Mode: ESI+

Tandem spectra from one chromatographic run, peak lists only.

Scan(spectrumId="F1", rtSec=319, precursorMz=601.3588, ions={123.0780: 205, 133.0838: 292, 143.1039: 175, 189.1133: 407, 227.1279: 475, 229.1622: 191, 253.1424: 207, 399.2311: 194, 415.2340: 352, 425.2497: 227, 581.3409: 388, 583.3563: 240, 585.3665: 186, 598.3475: 237, 599.2930: 268, 599.3458: 519, 599.3978: 265, 601.3647: 999})

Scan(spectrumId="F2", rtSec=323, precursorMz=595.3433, ions={89.0605: 61, 137.0933: 61, 203.1112: 70, 207.1003: 59, 227.1256: 75, 232.1277: 65, 235.1687: 67, 237.1511: 59, 275.1232: 66, 404.2500: 130, 407.2402: 72, 437.2490: 90, 559.3724: 77, 592.3566: 137, 592.4575: 100, 593.3210: 265, 593.3859: 85, 595.3424: 999})

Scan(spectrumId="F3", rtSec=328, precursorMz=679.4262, ions={89.0623: 47, 95.0842: 54, 125.0899: 52, 133.1005: 59, 165.0951: 57, 171.0989: 51, 184.0745: 174, 223.1278: 65, 227.0549: 48, 353.2269: 64, 659.4019: 80, 675.3969: 50, 676.3480: 50, 676.4125: 93, 676.4680: 83, 677.3803: 176, 677.4312: 135, 679.4237: 999})

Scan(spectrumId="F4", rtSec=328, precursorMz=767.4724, ions={155.1093: 42, 165.0956: 40, 171.0960: 34, 184.0713: 54, 199.1708: 35, 200.1691: 43, 227.1223: 38, 228.1358: 38, 315.1953: 61, 443.2065: 41, 579.3570: 43, 613.3185: 36, 764.4175: 39, 764.4703: 48, 764.5299: 39, 765.3705: 36, 765.4395: 217, 767.4685: 999})

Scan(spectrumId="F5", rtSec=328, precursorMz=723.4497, ions={137.0945: 60, 163.1103: 57, 167.1050: 79, 171.1076: 61, 183.1178: 52, 184.0759: 58, 207.1330: 76, 213.1125: 71, 227.1330: 113, 293.2106: 119, 315.1948: 89, 371.2210: 67, 415.2271: 115, 539.3607: 59, 706.4286: 69, 720.4008: 75, 721.4172: 185, 723.4470: 999})

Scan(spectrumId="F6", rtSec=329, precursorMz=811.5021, ions={111.0776: 129, 141.0430: 119, 143.1027: 142, 151.1094: 140, 167.1074: 195, 175.1083: 153, 184.0691: 161, 199.1660: 148, 227.1120: 121, 481.2136: 145, 625.3503: 124, 797.4327: 132, 807.4566: 195, 808.4252: 271, 808.4455: 316, 808.4927: 137, 809.4416: 901, 811.5009: 999})

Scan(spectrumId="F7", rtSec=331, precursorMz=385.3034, ions={93.0707: 69, 95.0889: 98, 97.0624: 58, 106.0874: 117, 113.0694: 137, 114.0549: 282, 131.0800: 399, 213.0838: 60, 241.1434: 99, 280.2616: 87, 327.1992: 73, 365.2944: 76, 367.2967: 999, 368.2964: 158, 368.3304: 77, 377.2037: 71, 383.1834: 60, 383.2761: 92})

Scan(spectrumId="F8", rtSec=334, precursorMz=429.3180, ions={85.0344: 85, 111.0805: 127, 119.0813: 193, 131.0923: 83, 175.1127: 117, 233.1627: 85, 301.1620: 85, 311.1875: 90, 351.2198: 90, 397.1623: 90, 401.7118: 85, 409.2878: 144, 411.2903: 171, 413.2713: 85, 427.2559: 117, 427.3111: 132, 427.3535: 237, 429.3181: 999})

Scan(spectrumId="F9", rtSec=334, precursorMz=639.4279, ions={119.0820: 235, 123.0822: 254, 125.0956: 254, 177.1143: 222, 193.1566: 373, 227.1221: 315, 279.1681: 250, 399.2441: 389, 448.2901: 215, 451.2287: 228, 453.2544: 408, 469.2403: 241, 621.4128: 302, 622.4008: 218, 636.3735: 328, 637.3463: 421, 637.4017: 405, 639.4261: 999})

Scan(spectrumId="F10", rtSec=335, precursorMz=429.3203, ions={97.0994: 95, 99.0433: 72, 123.0820: 93, 125.0929: 95, 131.0816: 99, 135.0782: 75, 159.0816: 129, 159.1187: 97, 160.1234: 99, 171.0797: 77, 207.1745: 135, 209.1178: 73, 333.2404: 75, 349.1863: 91, 413.3025: 107, 427.2529: 87, 427.3032: 197, 429.3178: 999})

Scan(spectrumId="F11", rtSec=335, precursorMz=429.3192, ions={90.0698: 57, 93.0697: 77, 109.0632: 72, 131.0787: 95, 133.0990: 61, 139.1098: 45, 145.0974: 58, 156.1392: 49, 219.1796: 68, 251.1542: 55, 317.1838: 47, 368.1931: 46, 391.2744: 46, 394.2672: 46, 409.3055: 65, 411.3289: 61, 427.3026: 131, 429.3175: 999})

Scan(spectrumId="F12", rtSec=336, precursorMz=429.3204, ions={95.0514: 78, 99.0489: 54, 113.0703: 54, 119.0454: 52, 139.1136: 56, 144.0751: 54, 159.1208: 95, 161.0947: 59, 171.0979: 70, 183.1049: 54, 233.1570: 52, 245.0837: 64, 308.2836: 54, 315.2303: 60, 401.1626: 70, 411.3537: 59, 413.3473: 56, 429.3165: 999})

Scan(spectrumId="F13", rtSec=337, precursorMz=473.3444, ions={123.0825: 110, 131.0867: 63, 133.0850: 54, 137.1330: 71, 147.1190: 63, 149.0950: 98, 149.1223: 62, 153.0921: 53, 159.1153: 57, 189.1281: 54, 235.1029: 53, 373.2222: 68, 454.2998: 62, 455.2794: 59, 455.3163: 99, 455.3877: 66, 471.3354: 152, 473.3460: 999})

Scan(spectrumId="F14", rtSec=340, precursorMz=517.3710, ions={79.0534: 156, 83.0840: 147, 95.0492: 136, 125.0956: 183, 133.1008: 130, 165.1256: 136, 171.1035: 150, 184.0721: 286, 199.1278: 127, 227.1279: 310, 282.2775: 171, 329.1958: 256, 351.2132: 139, 501.3343: 212, 515.2568: 141, 515.2912: 315, 515.3453: 250, 517.3726: 999})

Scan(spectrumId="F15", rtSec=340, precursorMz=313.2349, ions={81.0692: 101, 83.0837: 71, 127.1074: 83, 131.0803: 64, 141.0615: 76, 154.0996: 57, 159.1135: 66, 181.0857: 57, 217.0895: 59, 219.2141: 69, 237.2258: 101, 238.2223: 90, 276.2019: 64, 277.2146: 104, 279.2279: 80, 293.2099: 149, 311.2707: 59, 313.2317: 999})

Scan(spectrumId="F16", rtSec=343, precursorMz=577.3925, ions={89.0589: 50, 123.0808: 17, 127.1123: 22, 133.0858: 45, 177.1131: 26, 201.1489: 14, 275.1323: 17, 301.2719: 21, 347.2223: 20, 353.2324: 17, 455.3360: 25, 495.3849: 150, 557.3443: 20, 574.3793: 14, 574.4089: 16, 575.2838: 236, 575.3536: 66, 577.3914: 999})

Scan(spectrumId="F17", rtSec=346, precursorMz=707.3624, ions={151.1102: 35, 171.1023: 54, 184.0729: 91, 301.2766: 32, 316.2800: 32, 355.2094: 35, 415.2375: 37, 587.4173: 117, 588.4187: 42, 605.4303: 33, 606.4265: 77, 627.4124: 32, 627.4681: 116, 689.4246: 34, 704.4222: 70, 705.3808: 90, 705.4313: 93, 707.3639: 999})

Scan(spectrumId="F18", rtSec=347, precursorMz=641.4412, ions={109.0638: 32, 119.0830: 31, 435.3222: 55, 443.2778: 30, 561.3948: 999, 562.4002: 367, 563.4016: 52, 579.4085: 34, 605.4241: 78, 623.4310: 143, 624.4446: 47, 625.4069: 31, 625.4420: 45, 637.8974: 29, 638.3884: 41, 639.3604: 76, 639.4098: 74, 641.4374: 136})

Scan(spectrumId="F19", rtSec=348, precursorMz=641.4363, ions={111.1157: 32, 121.1006: 39, 133.0853: 66, 133.1054: 33, 137.1324: 47, 193.1168: 32, 229.1545: 39, 451.2946: 40, 467.3109: 36, 561.3986: 999, 562.3988: 335, 563.4010: 109, 623.3789: 39, 623.4344: 53, 624.4352: 54, 637.8920: 79, 639.3576: 36, 639.4210: 69})

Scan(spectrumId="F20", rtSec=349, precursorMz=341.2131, ions={88.0769: 41, 95.0794: 21, 113.0706: 86, 130.0968: 21, 134.0266: 23, 207.1237: 21, 207.1451: 23, 213.0576: 21, 261.0555: 21, 282.2786: 999, 283.2746: 39, 294.2827: 22, 326.3059: 96, 339.1532: 23, 339.3039: 208, 341.2123: 103})

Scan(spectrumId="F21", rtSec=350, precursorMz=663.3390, ions={125.1009: 34, 133.0882: 49, 137.1299: 49, 143.1041: 27, 177.1128: 29, 199.0970: 26, 225.1254: 36, 227.1292: 28, 331.1742: 29, 543.3904: 134, 561.3955: 33, 583.4403: 119, 584.4518: 55, 625.4207: 34, 660.3798: 50, 660.4206: 65, 661.3950: 72, 663.3370: 999})

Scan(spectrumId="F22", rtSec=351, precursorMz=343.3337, ions={91.0525: 34, 111.1177: 25, 127.1094: 25, 195.1015: 20, 282.2792: 999, 283.2815: 195, 295.1930: 28, 307.2660: 25, 326.3057: 181, 327.2997: 30, 341.2124: 48, 341.2642: 25, 343.3309: 651})

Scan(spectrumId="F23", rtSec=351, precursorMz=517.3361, ions={104.1061: 340, 113.0934: 204, 125.0922: 197, 165.0897: 204, 171.0999: 269, 177.1125: 207, 184.0723: 846, 227.1277: 350, 245.1366: 282, 329.2354: 367, 357.2239: 496, 369.2323: 340, 387.2349: 421, 457.2579: 211, 499.3219: 313, 500.3440: 245, 515.2973: 360, 515.3578: 999})

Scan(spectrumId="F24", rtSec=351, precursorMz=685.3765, ions={89.0594: 32, 119.0851: 29, 149.0887: 36, 175.1176: 30, 177.1113: 29, 227.1466: 43, 293.2153: 32, 325.3246: 45, 342.2180: 60, 495.3247: 37, 523.3602: 28, 605.4242: 999, 606.4240: 289, 607.4316: 57, 681.3994: 32, 682.4277: 54, 683.3657: 94, 683.4116: 128})

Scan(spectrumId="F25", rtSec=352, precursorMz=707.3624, ions={89.0577: 101, 125.0935: 42, 133.0865: 45, 157.1012: 44, 163.1105: 56, 184.0744: 89, 227.1310: 73, 371.2191: 39, 587.4058: 150, 607.4293: 52, 627.4694: 135, 628.4704: 44, 703.4412: 37, 704.4109: 51, 704.4704: 50, 705.3982: 65, 705.4691: 96, 707.3636: 999})

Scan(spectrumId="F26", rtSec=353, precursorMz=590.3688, ions={89.0565: 169, 109.0633: 84, 119.0835: 102, 155.1050: 151, 199.1269: 99, 210.1173: 164, 263.2340: 113, 307.2624: 500, 308.2743: 91, 399.2062: 113, 401.2599: 96, 569.3636: 107, 570.3716: 116, 570.8674: 150, 587.3735: 249, 588.3663: 213, 588.4012: 202, 590.3654: 999})

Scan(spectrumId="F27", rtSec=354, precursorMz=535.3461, ions={89.0577: 169, 133.0850: 328, 145.0998: 147, 171.1004: 152, 177.1077: 288, 221.1358: 246, 263.2368: 194, 275.2018: 142, 307.2642: 999, 308.2672: 390, 309.2742: 166, 373.2294: 191, 378.3513: 191, 519.2971: 134, 532.3754: 176, 533.3311: 668, 533.4134: 214, 533.8305: 199})

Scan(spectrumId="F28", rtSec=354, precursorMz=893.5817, ions={89.0589: 7, 133.0861: 8, 177.1110: 15, 227.1283: 11, 245.2223: 6, 307.2584: 15, 308.2639: 33, 325.3205: 27, 595.3268: 9, 779.4816: 11, 780.4905: 12, 781.4757: 8, 889.6271: 47, 890.5586: 14, 890.6369: 23, 891.4933: 10, 891.6320: 7, 893.5815: 999})

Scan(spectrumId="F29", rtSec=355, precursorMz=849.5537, ions={177.1162: 7, 184.0724: 22, 307.2658: 14, 308.2685: 23, 325.3246: 42, 326.3242: 8, 393.2235: 8, 551.3045: 22, 666.4103: 8, 735.4529: 12, 736.4571: 7, 845.6125: 30, 846.4943: 13, 846.5573: 16, 846.6074: 12, 847.4631: 9, 847.5138: 13, 849.5543: 999})

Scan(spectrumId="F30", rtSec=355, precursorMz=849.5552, ions={184.0733: 11, 209.1559: 7, 307.2570: 10, 308.2626: 13, 325.3214: 28, 326.3268: 11, 551.3060: 12, 735.4453: 14, 736.4520: 7, 751.5197: 8, 810.5610: 8, 845.5106: 13, 845.6038: 44, 846.6014: 28, 847.4984: 11, 847.5525: 12, 847.6103: 12, 849.5552: 999})

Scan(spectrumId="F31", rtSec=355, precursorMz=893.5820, ions={184.0729: 13, 307.2588: 22, 308.2639: 10, 323.3035: 8, 325.3228: 52, 356.1299: 8, 710.9498: 13, 779.4909: 20, 780.4999: 14, 795.5804: 8, 889.5290: 9, 889.6315: 36, 890.4813: 8, 890.5610: 9, 890.6371: 22, 891.5153: 14, 891.6425: 16, 893.5817: 999})

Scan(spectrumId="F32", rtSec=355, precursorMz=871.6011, ions={89.0580: 103, 149.1321: 84, 184.0769: 75, 295.1932: 91, 307.2647: 999, 308.2667: 249, 325.3228: 510, 352.2892: 77, 385.1787: 75, 688.9266: 135, 853.5853: 583, 854.5873: 300, 855.6174: 86, 867.5156: 77, 867.5633: 177, 868.5727: 194, 869.4960: 78, 869.5771: 269})

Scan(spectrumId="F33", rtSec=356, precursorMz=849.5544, ions={133.0849: 21, 149.0861: 27, 163.1116: 20, 183.1109: 24, 184.0734: 45, 245.1407: 30, 303.2017: 25, 325.3199: 122, 326.3248: 22, 419.2162: 26, 666.9092: 39, 761.3708: 22, 845.5029: 21, 845.5995: 35, 846.5753: 65, 847.4618: 28, 847.5021: 29, 849.5522: 999})

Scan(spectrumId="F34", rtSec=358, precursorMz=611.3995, ions={89.0588: 999, 117.0918: 329, 133.0869: 676, 144.0749: 309, 155.0987: 363, 165.0903: 312, 166.0865: 221, 177.1099: 849, 188.0996: 224, 210.1147: 480, 221.1387: 304, 232.1302: 233, 254.1365: 241, 276.1534: 349, 316.2274: 221, 608.3612: 307, 609.3694: 250, 611.3925: 369})

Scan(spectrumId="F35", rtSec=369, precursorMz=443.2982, ions={90.0604: 9, 99.1127: 10, 121.0587: 6, 133.0870: 20, 147.0807: 9, 153.1340: 6, 177.1075: 8, 188.1180: 6, 227.1958: 7, 244.1925: 6, 274.1801: 6, 391.1674: 9, 425.3505: 9, 441.2665: 22, 441.3176: 121, 441.3833: 7, 441.7693: 8, 443.2982: 999})

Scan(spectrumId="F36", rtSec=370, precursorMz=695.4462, ions={85.1002: 25, 89.0595: 56, 113.1332: 20, 133.0862: 84, 155.0966: 22, 161.1151: 20, 168.1084: 20, 177.1112: 54, 199.1255: 24, 221.1372: 38, 243.1522: 33, 265.1624: 37, 684.4449: 37, 684.9509: 20, 692.4194: 47, 692.9586: 245, 693.4707: 616, 695.4374: 999})

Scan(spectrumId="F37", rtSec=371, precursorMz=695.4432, ions={85.1001: 30, 89.0594: 79, 99.1189: 14, 133.0849: 148, 177.1106: 72, 184.0724: 14, 199.1240: 58, 221.1386: 66, 243.1507: 20, 254.1436: 13, 276.1603: 14, 684.4435: 18, 684.9468: 18, 685.4570: 15, 692.4247: 58, 692.9574: 224, 693.4683: 449, 695.4370: 999})

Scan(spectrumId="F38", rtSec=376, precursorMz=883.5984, ions={133.0844: 9, 371.3283: 9, 372.3311: 8, 879.5724: 6, 879.6392: 21, 880.6439: 18, 881.5753: 27, 883.5979: 999})

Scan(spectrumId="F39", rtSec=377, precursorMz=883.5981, ions={133.0887: 8, 371.3275: 6, 879.6439: 21, 880.6532: 15, 881.5762: 23, 881.6443: 6, 883.5974: 999})

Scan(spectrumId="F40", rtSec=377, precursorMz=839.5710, ions={89.0586: 5, 133.0871: 11, 371.3295: 6, 818.5889: 6, 835.6172: 35, 836.6179: 12, 837.5560: 30, 837.6507: 6, 839.5707: 999})

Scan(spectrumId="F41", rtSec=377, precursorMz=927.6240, ions={133.0842: 7, 371.3336: 6, 923.6707: 31, 924.6735: 12, 925.5399: 6, 925.6100: 14, 927.6235: 999})

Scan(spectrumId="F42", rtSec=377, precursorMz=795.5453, ions={133.0841: 6, 371.3240: 5, 791.5497: 8, 791.5924: 15, 792.5737: 8, 793.5273: 50, 793.5984: 7, 795.5450: 999})

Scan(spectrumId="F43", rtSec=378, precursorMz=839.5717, ions={241.1448: 9, 259.1504: 8, 497.3891: 7, 835.6188: 31, 836.6220: 11, 837.5488: 19, 839.5709: 999})

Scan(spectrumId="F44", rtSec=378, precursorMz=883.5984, ions={89.0592: 7, 133.0855: 10, 879.6516: 13, 880.6531: 8, 881.5362: 7, 881.5870: 8, 883.5967: 999})

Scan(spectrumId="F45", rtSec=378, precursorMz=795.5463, ions={539.3920: 5, 791.5933: 15, 792.5933: 8, 793.5298: 29, 795.5445: 999})

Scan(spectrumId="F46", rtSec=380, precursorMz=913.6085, ions={133.0870: 5, 909.6498: 31, 910.6408: 13, 913.6078: 999})

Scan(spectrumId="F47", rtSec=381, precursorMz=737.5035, ions={734.5497: 7, 737.5033: 999})

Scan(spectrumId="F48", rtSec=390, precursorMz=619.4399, ions={540.0069: 11, 619.4396: 999})

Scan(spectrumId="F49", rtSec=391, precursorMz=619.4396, ions={540.0059: 6, 619.4394: 999})

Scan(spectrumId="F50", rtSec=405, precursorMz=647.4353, ions={124.0787: 16, 137.1302: 16, 177.1155: 14, 184.0751: 39, 270.3119: 34, 283.1806: 18, 283.2621: 27, 335.2368: 19, 419.2182: 19, 453.2633: 17, 457.3144: 18, 626.4045: 15, 627.4229: 20, 644.4213: 28, 645.3419: 21, 645.4101: 24, 645.5040: 20, 647.4352: 999})

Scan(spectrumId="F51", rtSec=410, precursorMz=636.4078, ions={89.0591: 57, 133.0866: 29, 184.0733: 124, 185.0756: 23, 254.1423: 32, 276.1547: 21, 451.3275: 25, 527.2917: 32, 633.4527: 999, 633.6914: 21, 633.9258: 71, 634.4568: 374, 636.4047: 644})

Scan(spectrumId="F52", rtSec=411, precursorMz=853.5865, ions={141.1663: 10, 184.0712: 8, 293.1274: 5, 355.2834: 7, 356.2920: 6, 425.3410: 5, 481.3623: 8, 661.4428: 5, 835.5751: 6, 849.5340: 11, 849.5723: 11, 849.6365: 20, 850.4996: 10, 850.5705: 9, 850.6393: 10, 851.4910: 16, 851.5342: 12, 853.5862: 999})

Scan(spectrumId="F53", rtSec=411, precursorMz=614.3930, ions={89.0571: 54, 133.0880: 52, 144.0782: 45, 147.0802: 32, 149.1331: 25, 177.1118: 103, 221.1363: 38, 232.1317: 47, 325.2496: 28, 593.4222: 44, 595.4355: 59, 599.1487: 27, 603.4012: 52, 603.8966: 64, 611.3907: 66, 611.9125: 127, 612.4125: 120, 614.3932: 999})

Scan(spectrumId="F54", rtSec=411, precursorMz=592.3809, ions={85.1006: 17, 89.0603: 41, 133.0844: 51, 144.0778: 20, 155.0985: 23, 177.1122: 39, 188.1022: 37, 199.1222: 17, 210.1125: 26, 221.1408: 24, 232.1269: 18, 281.2912: 33, 581.3875: 58, 582.3889: 17, 589.4263: 455, 589.9016: 79, 590.4060: 150, 592.3802: 999})

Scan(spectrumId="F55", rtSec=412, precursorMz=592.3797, ions={89.0570: 40, 109.1002: 18, 117.0694: 18, 133.0854: 44, 144.0747: 17, 177.1168: 56, 232.1341: 18, 276.1532: 18, 281.2952: 18, 330.2408: 27, 411.3628: 32, 581.3891: 67, 581.8889: 41, 589.4279: 719, 589.8999: 85, 590.4338: 306, 590.5330: 22, 592.3793: 999})

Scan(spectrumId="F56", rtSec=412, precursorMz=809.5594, ions={79.0526: 6, 133.0856: 6, 184.0768: 6, 227.1262: 6, 438.3057: 5, 805.4933: 8, 805.5511: 12, 805.6014: 15, 806.4752: 6, 806.5438: 6, 806.6114: 8, 807.4510: 24, 807.5383: 10, 809.5595: 999})

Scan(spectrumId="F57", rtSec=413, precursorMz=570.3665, ions={89.0579: 62, 133.0858: 44, 141.1642: 19, 144.0750: 15, 177.1101: 30, 210.1124: 15, 221.1389: 16, 232.1278: 16, 298.1702: 14, 377.2106: 14, 559.3729: 32, 559.8748: 43, 560.3915: 16, 567.3570: 31, 567.4513: 19, 567.8896: 89, 568.3839: 34, 570.3673: 999})

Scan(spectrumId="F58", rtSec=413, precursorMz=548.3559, ions={89.0588: 33, 133.0853: 58, 166.0885: 22, 177.1117: 47, 188.1036: 15, 221.1369: 23, 254.1453: 15, 308.2238: 13, 333.1900: 15, 439.2532: 31, 537.3640: 28, 537.8590: 26, 538.3679: 13, 545.3992: 228, 545.8700: 53, 546.3760: 91, 546.4031: 118, 548.3534: 999})

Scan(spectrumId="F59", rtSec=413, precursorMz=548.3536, ions={89.0603: 49, 133.0843: 37, 155.0973: 20, 177.1110: 22, 188.1075: 18, 199.1264: 14, 210.1132: 21, 232.1273: 13, 254.1429: 18, 439.2523: 16, 537.3616: 41, 537.8626: 24, 538.3790: 16, 545.4003: 275, 545.8723: 73, 546.4018: 150, 546.8401: 14, 548.3536: 999})

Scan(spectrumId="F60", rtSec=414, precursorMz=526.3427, ions={89.0596: 68, 133.0836: 60, 166.0905: 23, 177.1115: 32, 188.1030: 18, 199.1282: 17, 210.1180: 17, 221.1395: 23, 232.1290: 21, 276.1532: 28, 417.2425: 26, 417.7361: 15, 515.3536: 43, 515.8592: 17, 523.3306: 32, 523.8384: 33, 524.3713: 28, 526.3408: 999})

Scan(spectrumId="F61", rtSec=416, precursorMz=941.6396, ions={89.0600: 5, 937.6895: 32, 938.6829: 15, 941.6388: 999})

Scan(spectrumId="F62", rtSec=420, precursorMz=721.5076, ions={719.4409: 6, 721.5072: 999})

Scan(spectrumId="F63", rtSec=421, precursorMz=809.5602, ions={184.0721: 5, 805.6080: 14, 806.6062: 10, 807.4650: 6, 809.5606: 999})

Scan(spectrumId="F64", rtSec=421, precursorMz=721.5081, ions={718.5594: 7, 721.5078: 999})

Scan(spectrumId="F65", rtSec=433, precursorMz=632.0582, ions={89.0585: 90, 133.0868: 48, 144.0765: 42, 166.0893: 56, 177.1120: 75, 188.1017: 70, 210.1136: 48, 232.1295: 53, 276.1577: 32, 309.1811: 31, 625.0662: 42, 628.4094: 111, 628.9122: 109, 629.4093: 82, 629.4808: 36, 630.0574: 28, 630.4086: 198, 632.0579: 999})

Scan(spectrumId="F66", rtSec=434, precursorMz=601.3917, ions={85.0990: 390, 89.0589: 861, 117.0894: 352, 133.0826: 817, 166.0913: 435, 177.1121: 696, 188.1029: 552, 210.1174: 330, 221.1401: 279, 232.1308: 326, 279.8234: 308, 344.2547: 265, 377.2132: 269, 595.3779: 376, 596.0515: 496, 598.4913: 368, 599.4102: 611, 601.3952: 999})

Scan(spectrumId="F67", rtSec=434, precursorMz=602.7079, ions={89.0591: 71, 133.0861: 94, 166.0904: 56, 177.1099: 82, 188.1023: 24, 210.1148: 37, 232.1284: 43, 235.7925: 27, 265.1465: 36, 333.1877: 24, 377.2187: 25, 595.3817: 48, 595.7173: 64, 596.0444: 32, 599.4185: 34, 600.7056: 54, 601.0516: 110, 602.7067: 999})

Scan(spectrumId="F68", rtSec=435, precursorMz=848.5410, ions={89.0595: 19, 133.0862: 18, 158.0896: 7, 166.0904: 6, 177.1118: 11, 221.1348: 13, 283.2628: 26, 284.2654: 7, 333.1920: 6, 357.3337: 7, 424.3521: 26, 837.5532: 15, 838.0532: 6, 838.5382: 10, 845.5344: 18, 846.0634: 242, 846.5658: 243, 848.5394: 999})

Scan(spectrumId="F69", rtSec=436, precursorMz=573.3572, ions={89.0596: 112, 133.0861: 63, 144.0778: 75, 166.0895: 86, 177.1117: 66, 188.0992: 75, 254.1411: 37, 333.1949: 38, 366.2741: 29, 566.0328: 48, 566.3622: 38, 570.4045: 40, 571.3534: 96, 571.4187: 25, 571.6938: 97, 573.3576: 999})

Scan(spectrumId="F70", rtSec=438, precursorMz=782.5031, ions={89.0592: 35, 133.0849: 39, 177.1111: 31, 199.1250: 8, 221.1387: 18, 243.1526: 11, 265.1646: 11, 283.2631: 31, 309.1914: 9, 313.3087: 11, 771.5099: 15, 772.0146: 14, 772.5152: 8, 779.4915: 23, 779.5514: 19, 780.0233: 212, 780.5242: 207, 782.5011: 999})

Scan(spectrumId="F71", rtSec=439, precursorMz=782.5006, ions={89.0591: 13, 133.0848: 18, 134.0889: 7, 144.0776: 8, 177.1124: 16, 221.1389: 8, 254.1411: 6, 283.2640: 9, 377.2170: 9, 749.4868: 6, 750.0013: 8, 771.5087: 13, 772.0129: 18, 772.5171: 8, 779.5485: 68, 780.0211: 165, 780.5278: 135, 782.4996: 999})

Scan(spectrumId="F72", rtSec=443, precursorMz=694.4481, ions={85.1011: 12, 89.0587: 34, 133.0833: 29, 166.0911: 14, 177.1102: 32, 221.1392: 21, 254.1448: 11, 265.1643: 13, 421.2449: 11, 661.4459: 24, 661.9472: 21, 683.4595: 30, 683.9594: 22, 691.4301: 16, 691.4949: 32, 691.9710: 181, 692.4692: 135, 694.4475: 999})

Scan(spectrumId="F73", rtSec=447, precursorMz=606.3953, ions={89.0596: 32, 133.0846: 24, 144.0779: 13, 166.0896: 12, 177.1108: 14, 210.1186: 12, 221.1376: 13, 232.1295: 23, 276.1533: 10, 573.3932: 11, 573.8938: 11, 595.4036: 38, 595.9040: 29, 596.4065: 12, 603.3899: 11, 603.9162: 54, 604.4171: 72, 606.3948: 999})

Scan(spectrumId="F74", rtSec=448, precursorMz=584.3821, ions={89.0596: 35, 133.0844: 20, 177.1118: 19, 188.1013: 15, 210.1151: 6, 221.1356: 12, 232.1288: 7, 254.1427: 12, 276.1576: 12, 377.2154: 8, 439.2549: 7, 461.2657: 14, 461.7669: 7, 573.3860: 26, 573.8915: 35, 581.9025: 58, 582.4047: 40, 584.3821: 999})
